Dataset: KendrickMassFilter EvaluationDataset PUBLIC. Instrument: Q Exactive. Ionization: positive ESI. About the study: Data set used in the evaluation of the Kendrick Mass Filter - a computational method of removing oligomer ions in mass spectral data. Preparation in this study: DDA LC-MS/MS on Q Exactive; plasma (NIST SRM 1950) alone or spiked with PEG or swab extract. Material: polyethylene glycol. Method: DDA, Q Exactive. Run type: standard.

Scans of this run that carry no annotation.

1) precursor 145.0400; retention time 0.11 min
strong (>30%): 122.0193 84.9598
medium (5-30%): 102.9703 120.9809 121.9662 97.0077
weak (<5%): 56.9653 85.9633 104.0087

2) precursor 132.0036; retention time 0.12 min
strong (>30%): 72.9374 122.0193 113.9637 90.9477 99.0033
medium (5-30%): 108.9583 125.9610 86.0965 97.0080 71.9295

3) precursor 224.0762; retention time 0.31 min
strong (>30%): 201.0602 199.0445 142.9819 171.0132
medium (5-30%): 155.9747 116.9663 144.9975 200.9726 177.9565 173.0288

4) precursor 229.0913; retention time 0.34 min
strong (>30%): 201.0602 199.0446 171.0132 159.9694 113.9637 142.9818 128.9509 146.9611 141.9584 155.9746

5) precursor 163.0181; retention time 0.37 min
strong (>30%): 97.0077 125.0027 84.9599
medium (5-30%): 106.9919 102.9704 78.9973 120.9807 140.0299 135.0078 133.9647

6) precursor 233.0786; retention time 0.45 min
strong (>30%): 215.0892
medium (5-30%): 84.9600 233.0786 210.9510 176.9810 176.9380 204.9340 158.9280 222.9440 228.9625

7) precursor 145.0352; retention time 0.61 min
strong (>30%): 122.0193 84.9598
medium (5-30%): 102.9703 120.9809 97.0077 121.9662
weak (<5%): 56.9653

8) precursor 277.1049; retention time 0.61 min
strong (>30%): 277.1022 259.1144
medium (5-30%): 213.9230 253.8803 233.0699
weak (<5%): 220.9007 182.0287

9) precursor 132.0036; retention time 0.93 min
strong (>30%): 72.9374 122.0193 113.9638 90.9478 99.0033
medium (5-30%): 108.9583 97.0080 125.9612 86.0966 71.9297

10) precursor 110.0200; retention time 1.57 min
strong (>30%): 87.0041
medium (5-30%): 96.0094 79.0181 88.0232
weak (<5%): 88.0043 56.9653 77.9989 97.0095 86.0065 72.9374

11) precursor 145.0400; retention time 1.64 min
strong (>30%): 122.0193 84.9598
medium (5-30%): 102.9703 120.9809 97.0077 121.9663

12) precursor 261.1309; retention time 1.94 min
strong (>30%): 261.1305 237.9087
medium (5-30%): 84.9598 174.8022 80.0149
